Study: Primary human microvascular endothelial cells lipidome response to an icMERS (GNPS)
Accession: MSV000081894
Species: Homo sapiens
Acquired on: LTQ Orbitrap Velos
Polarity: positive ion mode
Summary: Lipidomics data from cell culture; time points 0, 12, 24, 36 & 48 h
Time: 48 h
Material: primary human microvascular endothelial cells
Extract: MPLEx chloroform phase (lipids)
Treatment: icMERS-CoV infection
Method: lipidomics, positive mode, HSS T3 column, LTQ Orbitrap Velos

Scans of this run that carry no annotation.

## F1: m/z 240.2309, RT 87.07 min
223.1594=26
222.2773=62
207.2655=6
206.2348=10
200.2377=3
194.1812=78
182.0877=100
181.1833=76
180.1779=71
169.2195=20
166.1663=11
142.1507=3
141.0277=5
136.1541=11
115.1443=8

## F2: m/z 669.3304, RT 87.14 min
652.2363=100
650.9816=16
611.9982=4
609.5236=4
552.6064=15
340.7343=3
340.0077=23
311.3623=8
294.0997=3
277.2463=9

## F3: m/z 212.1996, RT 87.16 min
195.2379=26
194.2357=53
180.2036=14
179.1880=9
178.2038=8
176.1936=8
175.0808=9
171.1641=10
168.1429=14
166.0938=74
152.1689=79
150.1924=8
141.1852=100
136.0154=8
127.1661=8
125.0471=16
123.1612=24
86.1040=72
58.0806=37

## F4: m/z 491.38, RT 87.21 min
482.7834=14
474.4825=100
473.4793=100
468.3325=20
459.4924=16
446.3278=16
435.1458=24
434.3648=14
433.0171=30
431.5252=22
430.6920=13
415.4807=43
406.4140=72
403.0716=66
391.2593=14
390.2543=13
378.9672=42
356.1186=18
355.0573=25
348.0797=34
347.2968=13
335.3343=25
333.2919=15
316.0770=15
304.9916=16
303.3065=14
274.2859=25
273.2207=13
270.1940=43
256.0586=37
233.2668=14
213.8979=16
163.1591=26
152.0986=22
142.1248=14
115.9981=14

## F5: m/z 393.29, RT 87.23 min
376.2631=100
375.2206=29
358.2506=7
357.3817=10
335.3476=4
333.0515=3
295.2872=4
293.0255=3
291.3399=3
281.1055=47
280.2401=35
279.3343=7
266.9651=4
263.0025=5
262.2099=5
235.1037=5
168.0497=6
167.1300=7
151.0528=12
150.0670=35
149.0647=48
121.1251=3
113.9715=4
113.0998=19

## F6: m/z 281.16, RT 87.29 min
281.1604=25
264.2392=15
238.8145=12
236.1163=12
232.8512=15
205.1506=10
194.0427=13
151.0269=68
150.0261=100
149.0224=51
100.9357=11
95.1158=12
90.1123=12

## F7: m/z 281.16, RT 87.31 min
264.3199=8
246.1424=4
207.0946=100
206.0842=37
205.1626=22
151.1040=20
150.0410=17
149.0129=8

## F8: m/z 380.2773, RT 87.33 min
364.7514=6
363.1960=17
362.4378=100
352.0096=9
345.3999=17
344.3528=16
338.2161=5
322.3431=15
321.1924=11
320.2659=22
309.3567=4
302.2278=4
294.8897=17
293.1983=12
287.2100=6
279.2966=3
278.1040=14
270.2233=5
268.2274=5
262.2098=4
255.9271=4
250.2758=7
249.1167=3
243.1018=6
237.0479=8
233.0268=7
222.1472=6
208.2128=4
186.1747=6
122.9441=11
98.9596=9

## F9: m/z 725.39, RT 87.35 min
717.1166=16
709.3253=7
708.4648=83
707.7202=34
706.7319=27
683.4536=6
681.6127=4
679.4345=4
673.1845=3
668.4485=7
666.7837=25
662.5897=8
628.6819=3
627.6483=33
609.3129=5
608.7008=98
606.0975=3
603.4291=4
594.8955=14
585.3005=5
580.7887=27
550.7049=3
483.7231=9
480.4668=9
433.0083=6
429.2443=5
419.3366=3
415.2474=4
373.2506=5
365.2004=7
364.1324=8
351.3535=100
340.1267=35
325.3354=4
263.2437=6
237.1892=5

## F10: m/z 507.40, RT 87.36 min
493.5793=54
446.8824=66
349.1007=47
315.2704=50
218.8380=52
191.1050=100
165.1132=48
107.0772=50
93.0944=44
92.9601=44

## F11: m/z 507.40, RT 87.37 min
499.4518=26
490.3777=56
489.4453=100
480.8416=6
477.3182=10
471.3346=10
466.4467=12
463.5475=13
451.3658=25
450.3453=42
449.1772=21
448.3797=13
447.3847=46
436.5092=6
425.3416=20
423.5135=7
422.7228=11
395.1478=31
376.2586=13
374.1798=8
372.1292=10
371.0541=10
335.0226=19
319.3338=13
297.3674=6
286.9641=7
286.0982=8
285.2585=29
271.0423=9
267.0754=9
259.9942=9
253.0542=38
247.2896=7
243.0851=10
219.1776=14
195.0869=10

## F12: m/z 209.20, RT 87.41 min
191.0460=94
182.2092=9
167.0066=61
149.0250=100
139.1547=14

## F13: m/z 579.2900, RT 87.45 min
571.0414=3
562.6683=21
301.1268=100

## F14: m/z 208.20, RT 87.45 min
182.1898=100
100.1115=68

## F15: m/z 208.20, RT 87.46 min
191.1438=72
182.2016=48
167.0963=40
166.1241=13
165.1725=10
153.0869=8
149.0934=100
83.1020=25

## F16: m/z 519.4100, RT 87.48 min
516.6307=12
510.4551=21
503.5378=15
502.4524=31
501.2173=100
485.3466=12
483.4448=12
477.2054=19
475.1726=24
463.4638=30
462.2054=19
461.2260=53
459.4296=32
456.3138=16
445.2460=77
435.2357=57
429.3213=23
407.3912=31
402.3542=20
401.2489=11
389.2892=13
383.2498=23
375.2653=24
357.0778=28
351.8829=14
337.2842=27
329.2714=14
325.3556=24
319.2624=19
313.2269=35
283.2590=20
239.2990=20
220.8528=19
189.1003=29
181.0141=12
179.1781=37

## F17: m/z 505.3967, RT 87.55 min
497.1252=39
488.5427=64
487.3599=100
478.8016=14
476.0902=7
469.5725=12
463.1577=5
462.3340=6
455.9667=15
449.2776=21
447.3205=17
445.2424=20
431.5007=20
430.2562=8
423.7036=9
420.7402=15
420.0328=15
391.2149=11
389.8187=8
372.4322=6
369.0810=8
361.8379=6
342.0506=7
313.1727=13
297.3492=7
284.2477=7
281.2422=7
278.3344=10
270.0688=9
267.1582=6
254.9830=6
245.0495=6
225.0345=10
209.1861=5
203.2589=8
123.1530=7

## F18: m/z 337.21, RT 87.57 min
320.3017=10
319.3619=100
295.2532=9
293.2355=4
291.1629=18
287.1590=7
279.0640=8
274.1573=13
253.1396=11
237.1986=11
234.2832=7
232.8389=5
221.2442=18
197.0243=11
195.1979=4
175.1478=10
161.0708=7
151.0559=16
142.0980=3
139.1457=4
126.1021=10
121.1415=7
119.0516=4
109.1196=3
97.1184=4
83.0814=14
71.0995=10

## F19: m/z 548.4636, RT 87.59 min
540.7949=27
539.6755=10
532.2623=18
531.4789=100
530.4869=33
516.0662=8
512.9656=10
505.0810=6
504.1793=15
492.6582=12
491.8228=11
491.0776=16
490.4220=34
488.3899=17
475.4134=6
472.4158=10
463.0982=12
462.0201=14
437.1577=7
436.3144=9
428.3290=6
416.5081=7
414.8420=10
412.4129=6
409.2531=7
407.4934=11
401.8581=16
390.4753=6
362.1204=12
343.0165=7
309.3712=8
290.3336=13
280.2635=11
277.1884=11
226.1835=9
140.1724=6

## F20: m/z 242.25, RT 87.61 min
225.2590=19
224.2454=21
200.0006=6
184.1547=100
183.0259=14
182.0436=53
173.1802=3
156.1234=11
143.1771=28
142.0788=6
140.0453=3
86.0936=7

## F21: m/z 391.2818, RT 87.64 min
279.1059=88
261.1208=17
166.9684=20
148.9940=100
113.0766=28
71.0846=15

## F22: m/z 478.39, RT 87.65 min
419.8502=100
384.3311=3
360.8374=34
322.9132=26
304.9029=24
297.0563=4
201.9125=3
167.9928=14
133.1339=3
102.1271=13

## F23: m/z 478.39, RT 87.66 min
462.0251=14
461.3017=64
460.3255=100
455.1185=5
442.4105=10
437.8667=7
421.1004=23
420.0966=25
419.3766=17
418.4517=37
404.7791=7
404.1727=10
402.3674=16
394.0364=15
393.1960=10
392.3202=23
391.2602=18
382.6890=5
377.3192=9
372.8559=7
368.3795=7
345.1009=5
319.0656=5
293.1125=5
284.0063=7
275.2883=10
254.1917=10
235.0279=10
233.0608=9
225.2255=12
211.0435=5
205.0580=5
174.1256=6
170.0158=8
168.0432=18
155.1566=18

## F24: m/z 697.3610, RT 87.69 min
680.1790=100
678.6542=12
639.3764=4
638.4412=4
637.1962=9
612.4538=4
580.7539=16
561.2371=4
552.8275=7
340.1127=32
323.2994=90
311.2751=8

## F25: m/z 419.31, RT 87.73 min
403.3881=7
402.2546=21
401.2938=6
377.2074=5
362.2513=4
361.1433=5
360.2667=5
358.9675=6
334.2014=5
331.3385=5
307.3006=10
293.2399=15
289.7802=3
289.1257=22
279.1398=12
275.0977=100
261.1464=14
166.9951=5
149.0541=26
127.0547=51
85.0914=10

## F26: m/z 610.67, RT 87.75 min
593.7382=34
592.7570=69
591.7666=56
356.0640=30
355.0710=100
353.4060=7
296.3508=6
281.1306=6

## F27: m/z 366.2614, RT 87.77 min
366.2622=100
348.6785=46
321.3002=70
197.0591=93
149.0129=38

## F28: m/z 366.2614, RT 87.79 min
358.1170=6
349.3373=100
348.3204=43
347.3640=7
339.9973=23
338.1669=13
324.3022=12
322.2601=47
321.2910=12
308.8781=70
307.2322=27
304.9058=8
292.3531=4
291.1942=20
286.0073=4
284.1875=22
282.0871=18
281.1573=6
279.0894=11
269.2011=5
268.2567=4
254.1286=9
240.9024=6
240.2891=9
227.9501=4
226.1516=8
197.0586=11
180.0146=14
179.0914=6
158.9335=5
135.1103=4
127.1547=11
125.1657=5
101.0798=9
99.0689=10
97.0955=14

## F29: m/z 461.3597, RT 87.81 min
403.2753=4
321.1716=33
307.2239=41
303.1145=75
289.0977=100
155.1306=51
149.0544=9
141.1301=73
113.0488=5
99.0989=34
85.0959=35
83.0684=5

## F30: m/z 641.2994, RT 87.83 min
624.1560=100
340.0214=14
267.2050=39
